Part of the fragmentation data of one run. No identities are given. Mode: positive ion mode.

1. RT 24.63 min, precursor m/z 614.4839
- abundant (>50%): 614.485
- less abundant (15-50%): 415.253
- low abundance (<15%): 597.448, 163.854, 105.108, 67.101, 82.982

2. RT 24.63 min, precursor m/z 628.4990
- abundant (>50%): 371.102
- less abundant (15-50%): 298.001, 524.156, 123.106, 333.403, 180.867, 140.098

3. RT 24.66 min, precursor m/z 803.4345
- abundant (>50%): 767.459
- less abundant (15-50%): 803.438
- low abundance (<15%): 723.464, 407.228, 490.219, 244.068, 326.803

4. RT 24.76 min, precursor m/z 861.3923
- abundant (>50%): 861.393, 825.417
- low abundance (<15%): 745.476, 723.607, 178.215, 122.108, 96.134

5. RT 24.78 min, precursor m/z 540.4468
- abundant (>50%): 540.447
- less abundant (15-50%): 327.202
- low abundance (<15%): 523.418, 240.922, 123.881, 87.010

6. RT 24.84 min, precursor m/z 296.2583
- abundant (>50%): 71.005
- less abundant (15-50%): 71.001
- low abundance (<15%): 296.259, 106.875, 251.110

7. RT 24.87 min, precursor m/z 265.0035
- abundant (>50%): 265.004
- less abundant (15-50%): 256.004
- low abundance (<15%): 241.988, 124.087

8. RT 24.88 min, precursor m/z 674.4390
- abundant (>50%): 674.438
- less abundant (15-50%): 71.052
- low abundance (<15%): 71.056, 173.983, 50.077

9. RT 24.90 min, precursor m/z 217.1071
- abundant (>50%): 217.107, 173.081
- less abundant (15-50%): 155.070, 111.044
- low abundance (<15%): 199.097, 129.055, 89.060, 101.060

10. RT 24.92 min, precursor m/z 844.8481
- abundant (>50%): 827.822
- low abundance (<15%): 723.564, 339.015, 143.933, 341.245, 259.754, 340.387, 300.961, 124.018

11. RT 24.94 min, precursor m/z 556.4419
- abundant (>50%): 556.441
- less abundant (15-50%): 71.960
- low abundance (<15%): 371.227, 539.420, 291.234, 145.900, 232.819

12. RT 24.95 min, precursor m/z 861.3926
- abundant (>50%): 861.395, 825.418
- low abundance (<15%): 745.475, 723.518, 747.275, 789.748, 344.359, 184.129, 88.087

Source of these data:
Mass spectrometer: Q Exactive
Material: lipid standard mix
Run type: standard
Title: MetaboLights MTBLS378 - GNPS FDR-controlled metabolite annotation for high-resolution imaging mass spectrometry imaging MS (LC-MS assay)
Keywords: GNPS Metabolomics MetaboLights
MassIVE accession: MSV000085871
